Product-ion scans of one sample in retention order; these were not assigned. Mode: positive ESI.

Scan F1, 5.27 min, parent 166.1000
84.960;39
107.056;7
120.979;7
124.088;49
125.073;6
139.017;6
140.968;6
143.999;6
147.105;6
148.094;9
162.012;7
166.099;100

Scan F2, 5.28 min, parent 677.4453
117.086;8
357.115;11
365.133;9
387.157;9
394.078;11
396.197;9
509.511;8
537.503;8
538.535;13
567.002;12
577.601;8
596.933;8
644.909;9
677.447;100

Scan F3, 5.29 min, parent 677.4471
97.064;9
217.080;7
287.110;8
317.038;7
361.185;9
365.131;10
366.134;9
368.958;9
381.103;10
426.845;8
586.962;7
674.518;8
675.693;10
677.447;100

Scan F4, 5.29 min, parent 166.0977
84.958;45
102.970;6
120.077;7
124.087;86
125.081;9
125.989;6
138.990;10
147.055;13
152.005;7
162.007;14
166.100;100

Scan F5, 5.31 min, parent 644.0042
173.020;4
207.010;5
317.063;10
460.300;5
531.954;4
533.800;4
543.880;6
580.255;5
597.216;5
603.674;5
622.061;7
623.743;5
623.942;6
644.010;100

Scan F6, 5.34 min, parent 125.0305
84.042;32
84.934;43
84.956;100
102.971;36
107.060;55
120.033;39

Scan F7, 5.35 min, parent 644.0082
110.069;10
133.094;8
222.098;9
227.089;9
254.973;10
299.048;9
305.043;10
317.055;14
318.997;9
402.268;8
516.871;8
565.595;9
630.330;10
644.009;100

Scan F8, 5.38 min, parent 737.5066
149.009;7
184.072;71
185.055;7
185.073;7
334.663;8
567.924;7
621.972;7
633.311;11
638.121;7
695.090;8
734.571;45
735.572;19
735.938;11
737.502;100

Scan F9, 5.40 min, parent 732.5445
125.001;29
175.130;14
184.072;100
373.949;12
389.254;10
455.112;10
590.339;11
619.235;9
639.021;9
674.872;9
715.923;12
730.562;9
730.599;11
732.548;36

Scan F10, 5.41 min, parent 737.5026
125.000;2
175.136;1
184.074;9
319.061;1
337.107;1
621.046;1
641.527;1
654.967;1
718.927;1
733.550;3
734.174;1
734.567;5
735.569;4
737.502;100

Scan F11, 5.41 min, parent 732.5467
77.020;11
117.091;17
124.998;18
135.096;11
149.069;10
184.074;64
233.172;17
248.023;11
555.266;16
671.681;13
715.511;16
715.561;10
716.979;11
732.549;100

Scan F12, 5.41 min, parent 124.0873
109.026;6
124.087;100

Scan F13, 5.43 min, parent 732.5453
101.095;16
117.093;44
131.071;11
175.132;13
184.074;98
291.207;14
329.894;11
355.334;11
389.258;18
545.372;15
602.525;13
619.999;10
715.519;12
732.549;100

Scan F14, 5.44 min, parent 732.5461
117.091;45
124.999;10
166.049;17
175.136;16
184.073;100
185.076;14
233.147;10
312.118;11
353.966;13
591.802;11
715.521;11
716.541;9
718.396;9
732.542;75

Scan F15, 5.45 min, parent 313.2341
90.981;6
100.109;8
105.034;11
127.116;6
135.112;6
149.058;100
163.111;7
231.203;6
253.145;7
267.081;6
280.155;7
311.143;8
311.260;10
313.235;83

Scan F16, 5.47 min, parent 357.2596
77.003;11
110.069;7
111.072;10
112.992;9
130.910;9
167.022;9
179.012;10
192.036;8
207.022;8
299.958;11
313.128;10
325.911;9
355.373;8
357.261;100

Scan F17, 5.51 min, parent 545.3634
158.958;10
203.064;7
250.911;9
263.081;11
264.964;9
267.024;8
322.276;9
340.802;9
370.971;10
461.269;13
481.029;12
481.129;8
523.987;8
545.367;100

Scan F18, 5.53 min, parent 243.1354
98.984;6
105.908;8
113.038;8
125.032;6
131.975;7
140.996;9
175.028;6
192.967;5
197.015;5
203.974;6
213.115;9
224.200;5
227.092;7
243.138;100

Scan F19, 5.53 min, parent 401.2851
99.986;38
116.950;42
125.992;40
133.974;49
161.060;39
205.022;40
243.927;44
273.180;43
346.997;46
365.939;40
366.992;40
368.912;38
377.963;85
399.307;100

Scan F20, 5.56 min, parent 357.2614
101.062;7
105.033;5
137.093;5
163.070;7
171.008;4
186.040;4
200.955;5
252.015;4
288.930;8
323.203;5
332.222;4
352.846;4
355.288;15
357.259;100

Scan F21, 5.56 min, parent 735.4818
86.096;6
117.090;6
124.996;8
184.043;7
184.073;100
185.076;6
188.914;6
226.955;5
296.297;6
359.065;5
572.548;7
650.000;7
683.024;6
688.983;6

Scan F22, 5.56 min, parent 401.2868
107.964;6
118.092;8
125.030;8
151.977;8
163.007;7
170.895;8
206.967;10
217.131;8
229.106;7
248.977;8
358.004;8
387.017;11
399.316;12
401.287;100

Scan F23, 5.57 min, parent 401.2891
115.958;7
116.978;7
121.099;7
133.969;12
194.994;8
235.964;7
257.060;8
269.938;8
289.895;9
312.945;9
335.998;12
366.992;28
382.023;8
401.284;100

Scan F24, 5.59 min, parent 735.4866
86.095;5
184.072;100
185.076;22
246.151;5
255.947;5
383.024;5
389.893;5
474.386;6
499.185;6
528.917;4
588.267;5
607.932;6
733.058;5
735.483;31

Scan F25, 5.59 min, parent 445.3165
154.930;7
192.896;10
209.094;7
211.092;10
270.993;8
302.096;7
313.918;7
340.108;7
348.202;13
381.673;8
414.487;8
420.148;8
443.339;7
445.312;100

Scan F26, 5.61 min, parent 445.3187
86.098;9
107.967;8
111.043;7
228.982;9
236.990;10
311.832;9
329.211;12
379.022;8
379.176;11
389.102;8
419.991;8
443.143;10
443.371;9
445.316;100

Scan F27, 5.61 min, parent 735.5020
184.074;100
228.093;8
264.292;9
296.115;7
306.839;5
358.168;6
550.959;8
589.101;8
603.400;5
605.760;8
611.684;5
653.181;8
712.030;6
722.397;5

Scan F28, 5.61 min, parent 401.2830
151.982;11
167.017;11
187.013;12
194.936;11
269.945;13
299.934;10
331.213;10
356.996;10
377.002;14
378.011;11
399.196;11
399.271;12
399.314;13
401.289;100

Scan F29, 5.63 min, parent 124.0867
82.056;2
84.045;4
99.947;2
107.060;2
119.034;4
124.085;100

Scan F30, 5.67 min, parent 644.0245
150.106;33
173.030;33
213.043;58
243.031;41
289.071;48
311.275;52
317.060;100
319.998;43
320.188;35
417.020;35
427.160;35
561.180;38
606.919;52
637.871;38

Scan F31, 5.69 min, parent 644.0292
161.002;65
207.006;100
247.003;95
300.992;62
335.877;73
347.379;70
377.155;78
381.185;65
412.785;62
419.024;65
495.258;62
537.787;62
595.835;84
605.346;73

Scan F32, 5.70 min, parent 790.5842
117.091;87
175.134;100
184.072;96
265.942;62
286.064;84
329.883;53
415.189;64
495.772;56
510.126;58
555.429;71
589.899;53
634.041;56
644.010;56
788.221;53

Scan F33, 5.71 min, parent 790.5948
110.070;12
117.091;54
151.003;13
168.035;23
184.074;12
233.181;14
355.969;14
451.228;11
469.159;11
626.720;15
723.167;26
773.557;11
774.598;12
790.591;100

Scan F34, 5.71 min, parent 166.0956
81.044;11
84.959;9
102.965;7
123.134;9
124.087;100
143.988;7
148.078;7
150.066;6
162.005;10
166.097;49

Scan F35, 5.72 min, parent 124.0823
99.977;100
117.959;76

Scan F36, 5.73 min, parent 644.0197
127.033;40
129.021;52
145.052;40
173.093;48
236.913;44
281.052;62
310.234;48
317.067;100
326.047;46
391.147;52
509.043;44
553.890;56
618.606;48
625.039;62

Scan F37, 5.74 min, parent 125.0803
83.059;7
84.957;7
103.875;9
107.062;12
125.080;100

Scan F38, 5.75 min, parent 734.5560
98.984;4
183.017;4
184.072;100
184.221;6
216.918;4
337.122;4
411.821;4
462.735;4
498.964;4
510.755;5
622.015;4
666.002;5
677.180;5
689.065;4

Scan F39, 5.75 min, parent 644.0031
109.028;10
115.960;7
136.998;5
243.024;6
254.900;5
301.140;7
317.052;5
327.285;6
331.960;5
408.835;7
517.178;5
588.618;6
642.364;6
644.009;100

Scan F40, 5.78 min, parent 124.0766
90.944;92
107.056;77
118.032;100

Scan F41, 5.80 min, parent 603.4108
117.022;11
165.110;7
222.996;7
271.100;9
272.987;7
289.963;8
325.052;10
332.201;9
390.878;10
405.917;10
561.141;8
564.960;8
601.346;7
603.407;100

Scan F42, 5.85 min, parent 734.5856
184.073;100
185.076;10
214.898;4
312.006;5
336.177;4
350.104;5
441.448;6
444.103;4
496.334;4
536.993;4
596.872;4
627.708;4
650.853;4
734.579;31

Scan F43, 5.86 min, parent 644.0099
187.016;6
207.003;9
219.015;13
254.143;6
299.048;6
314.072;7
317.065;27
352.159;7
361.210;8
408.248;8
458.901;9
502.318;6
600.957;6
644.009;100

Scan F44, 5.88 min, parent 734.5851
86.095;4
128.064;5
184.074;100
185.077;12
197.015;5
246.914;4
270.957;4
456.998;4
554.172;5
572.705;4
607.908;4
611.825;4
638.037;4
668.104;4

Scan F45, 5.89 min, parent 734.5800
87.098;6
125.006;7
127.037;5
131.143;4
166.060;5
184.073;100
185.085;10
186.074;6
312.113;5
391.055;5
475.228;5
495.052;4
496.346;4
709.032;6

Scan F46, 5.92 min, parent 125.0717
84.044;13
85.046;13
96.052;21
107.061;11
115.967;10
123.105;18
125.072;100

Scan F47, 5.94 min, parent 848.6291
117.091;58
134.936;39
184.071;43
233.169;38
235.960;49
291.204;36
389.050;36
410.908;45
421.832;44
447.254;44
494.845;47
784.040;36
832.620;36
848.637;100

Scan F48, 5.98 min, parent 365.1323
99.125;9
109.101;14
158.961;6
178.060;6
209.117;6
214.962;5
220.870;5
323.289;4
339.223;6
348.316;5
350.114;8
365.135;100

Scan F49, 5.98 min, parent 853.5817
136.932;7
184.076;8
233.082;6
309.099;6
412.962;6
417.860;6
473.258;7
578.561;8
691.303;7
748.209;6
760.919;7
792.864;8
851.365;6
853.589;100

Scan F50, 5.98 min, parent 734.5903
125.001;3
184.074;100
185.075;8
357.287;3
376.818;3
468.327;5
496.940;4
554.480;3
557.534;3
590.523;3
609.015;4
641.158;3
641.499;3
688.942;3

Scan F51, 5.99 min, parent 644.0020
111.002;7
136.996;7
233.273;8
243.019;7
273.111;7
281.037;12
316.967;6
494.748;6
536.046;7
599.976;7
601.010;7
630.326;7
641.523;6
644.010;100

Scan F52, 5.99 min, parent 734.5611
166.959;3
184.073;100
185.076;9
186.078;3
199.091;3
210.959;3
304.985;4
342.898;4
381.884;3
458.880;3
532.306;3
643.055;4
668.895;3
734.572;41

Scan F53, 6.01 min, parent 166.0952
83.060;5
84.955;8
85.038;6
105.033;8
124.087;50
125.068;6
125.985;4
143.994;4
156.066;6
162.008;6
166.095;100

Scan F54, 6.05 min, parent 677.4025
104.109;8
136.950;9
284.188;10
307.120;8
365.130;10
384.990;9
443.308;7
537.385;7
538.538;14
539.529;8
615.942;10
631.401;10
639.092;9
677.407;100

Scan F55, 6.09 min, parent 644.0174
83.087;86
149.049;71
226.956;71
245.062;86
250.900;71
254.983;100
259.867;83
274.090;83
353.076;89
363.283;86
365.148;66
418.020;74
520.942;71
600.670;69

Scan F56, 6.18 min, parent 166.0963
81.041;7
84.043;7
84.084;7
84.938;8
84.960;8
102.963;7
107.061;8
124.088;100
125.077;15
126.086;7
143.995;6
148.085;7
166.098;100

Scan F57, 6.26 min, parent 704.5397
86.091;12
87.977;9
184.072;100
233.220;10
242.264;9
326.279;11
331.172;9
346.016;10
365.007;11
563.503;42
564.502;50
565.565;10
644.007;35
670.516;9

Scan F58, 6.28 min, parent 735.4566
86.095;6
87.043;5
124.866;2
126.064;2
184.075;100
185.077;11
197.051;2
210.992;2
301.155;2
385.209;2
575.146;2
733.500;3

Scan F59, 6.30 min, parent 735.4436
124.998;3
181.833;2
184.073;100
185.076;6
186.081;3
200.887;3
235.074;2
310.065;2
605.282;2
621.947;3
631.410;2
689.448;5
690.411;4
735.449;33

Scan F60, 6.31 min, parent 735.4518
86.098;4
89.048;2
125.001;2
184.073;100
185.076;7
186.068;4
552.902;3
621.926;2
631.399;2
689.442;5
690.440;3
719.574;2
735.448;33

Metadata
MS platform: impact
Run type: blank
Method: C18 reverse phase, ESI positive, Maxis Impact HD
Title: Malawi Legume Study
